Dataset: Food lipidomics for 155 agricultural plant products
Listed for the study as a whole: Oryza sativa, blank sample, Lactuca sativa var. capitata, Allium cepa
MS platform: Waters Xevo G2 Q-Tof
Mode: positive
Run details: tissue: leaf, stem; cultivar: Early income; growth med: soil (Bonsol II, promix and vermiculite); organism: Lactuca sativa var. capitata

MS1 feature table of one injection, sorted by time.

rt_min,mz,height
6.58,129.100,3.0e2
6.58,507.511,6.2e2
6.58,167.033,3.7e2
6.58,170.135,3.0e2
6.59,850.596,4.9e2
6.59,568.432,4.4e2
6.59,808.552,4.2e2
6.59,594.572,4.2e2
6.59,582.466,3.7e2
6.59,823.665,3.6e2
6.59,279.158,3.6e2
6.60,575.497,6.4e2
6.60,1029.783,3.9e2
6.60,884.533,3.6e2
6.60,566.461,3.1e2
6.61,784.656,6.6e2
6.61,147.929,6.4e2
6.61,781.541,5.6e2
6.61,139.120,5.0e2
6.61,756.532,4.4e2
6.61,695.454,4.0e2
6.61,844.605,4.0e2
6.62,1038.810,5.9e2
6.62,697.478,5.5e2
6.62,884.705,1.5e3
6.62,634.490,8.2e2
6.62,866.681,6.8e2
6.62,429.317,5.1e2
6.62,427.371,3.4e2
6.62,842.670,3.3e2
6.62,338.337,3.1e2
6.63,544.546,1.1e3
6.63,783.622,1.0e3
6.63,553.529,8.8e2
6.63,397.382,8.7e2
6.63,691.512,6.8e2
6.63,713.505,5.7e2
6.63,1025.814,5.5e2
6.63,908.515,4.2e2
6.63,569.430,3.4e2
6.63,681.625,3.3e2
6.63,325.351,3.3e2
6.64,1024.791,9.8e2
6.64,170.130,9.3e2
6.64,895.559,5.6e2
6.64,1038.845,4.8e2
6.64,785.582,4.2e2
6.64,678.645,3.8e2
6.64,569.440,3.6e2
6.64,778.538,3.4e2
6.64,595.481,3.2e2
6.64,873.730,1.5e3
6.64,865.689,1.3e3
6.64,1464.000,9.1e2
6.64,759.560,8.1e2
6.64,190.957,8.1e2
6.64,651.644,4.8e2
6.64,1039.829,4.3e2
6.64,325.338,3.7e2
6.64,1033.775,3.4e2
6.64,129.103,3.0e2
6.66,1058.833,1.5e3
6.66,392.289,6.2e2
6.66,169.130,5.7e2
6.66,888.772,5.1e2
6.66,708.696,4.0e2
6.66,628.553,3.4e2
6.66,874.721,8.1e2
6.66,715.502,8.1e2
6.66,688.495,8.0e2
6.66,665.659,4.9e2
6.66,414.291,4.4e2
6.66,1445.940,3.6e2
6.66,643.538,3.3e2
6.66,874.743,9.2e2
6.66,650.641,7.5e2
6.66,627.570,7.4e2
6.66,551.434,5.6e2
6.66,594.577,5.2e2
6.66,589.575,4.5e2
6.66,891.703,4.4e2
6.66,413.803,4.4e2
6.66,636.633,4.1e2
6.66,425.804,4.0e2
6.67,894.528,9.0e2
6.67,929.601,5.7e2
6.67,325.346,4.0e2
6.67,885.556,3.7e2
6.67,697.486,3.6e2
6.67,576.495,3.1e2
6.67,844.603,3.1e2
6.67,782.567,1.4e3
6.67,1445.963,9.5e2
6.67,188.957,6.7e2
6.67,948.760,5.4e2
6.67,696.678,5.4e2
6.67,908.529,3.6e2
6.67,207.157,3.2e2
6.68,894.545,1.1e3
6.68,1060.826,1.0e3
6.68,1031.769,6.7e2
6.68,716.514,3.9e2
6.68,664.659,1.1e3
6.68,554.438,8.9e2
6.68,147.932,8.3e2
6.68,780.565,7.3e2
6.68,323.328,4.4e2
6.68,740.686,3.6e2
6.68,695.485,3.0e2
6.69,607.596,8.8e2
6.69,929.617,7.9e2
6.69,681.631,6.8e2
6.69,1464.993,5.9e2
6.69,757.549,5.9e2
6.69,409.378,5.6e2
6.69,888.752,4.8e2
6.69,612.492,4.4e2
6.69,868.670,3.0e2
6.69,623.627,9.9e2
6.69,1059.829,8.3e2
6.69,910.738,5.4e2
6.69,756.542,5.1e2
6.69,171.146,3.4e2
6.70,738.690,1.3e3
6.70,948.774,4.7e2
6.70,913.761,3.7e2
6.70,713.509,3.5e2
6.71,588.581,5.9e2
6.71,580.560,5.3e2
6.71,785.593,4.2e2
6.71,808.539,3.6e2
6.71,697.462,3.0e2
6.71,1463.982,1.1e3
6.71,688.508,4.5e2
6.71,1032.775,4.4e2
6.71,118.088,3.2e2
6.71,873.710,1.5e3
6.71,1026.796,1.3e3
6.71,712.494,1.1e3
6.71,190.960,8.9e2
6.71,169.134,7.4e2
6.71,761.593,6.1e2
6.71,1464.944,4.6e2
6.71,1103.845,4.2e2
6.71,898.708,3.2e2
6.72,756.564,5.3e2
6.72,874.602,4.6e2
6.72,167.032,4.1e2
6.72,537.507,4.8e2
6.72,874.702,4.7e2
6.72,1467.949,4.4e2
6.72,170.119,4.2e2
6.73,894.544,9.0e2
6.73,892.532,7.3e2
6.73,846.690,6.2e2
6.73,279.162,4.9e2
6.73,873.727,1.4e3
6.73,850.609,9.8e2
6.73,760.583,8.9e2
6.73,869.568,5.9e2
6.73,1024.795,4.1e2
6.74,782.568,1.4e3
6.74,886.716,1.2e3
6.74,594.568,6.2e2
6.74,784.597,5.7e2
6.74,533.409,5.7e2
6.74,338.345,5.6e2
6.74,851.630,5.2e2
6.74,750.611,3.9e2
6.74,425.377,3.8e2
6.74,576.513,3.2e2
6.74,551.437,3.1e2
6.74,720.641,1.2e3
6.74,552.441,9.5e2
6.74,908.521,5.6e2
6.74,670.638,4.2e2
6.74,885.731,3.3e2
6.75,908.536,8.2e2
6.75,808.560,5.3e2
6.75,874.570,4.6e2
6.75,1026.841,4.4e2
6.75,594.465,3.1e2
6.75,582.599,5.6e2
6.75,783.589,5.5e2
6.75,691.491,3.7e2
6.75,806.541,3.4e2
6.75,391.284,1.5e3
6.75,786.585,7.0e2
6.75,537.518,6.6e2
6.75,909.524,4.8e2
6.75,885.566,4.2e2
6.75,696.460,3.5e2
6.76,784.570,1.1e3
6.76,850.631,7.2e2
6.76,1465.946,6.2e2
6.76,207.160,5.0e2
6.76,554.436,9.2e2
6.76,785.596,6.0e2
6.76,696.618,3.7e2
6.76,892.515,3.5e2
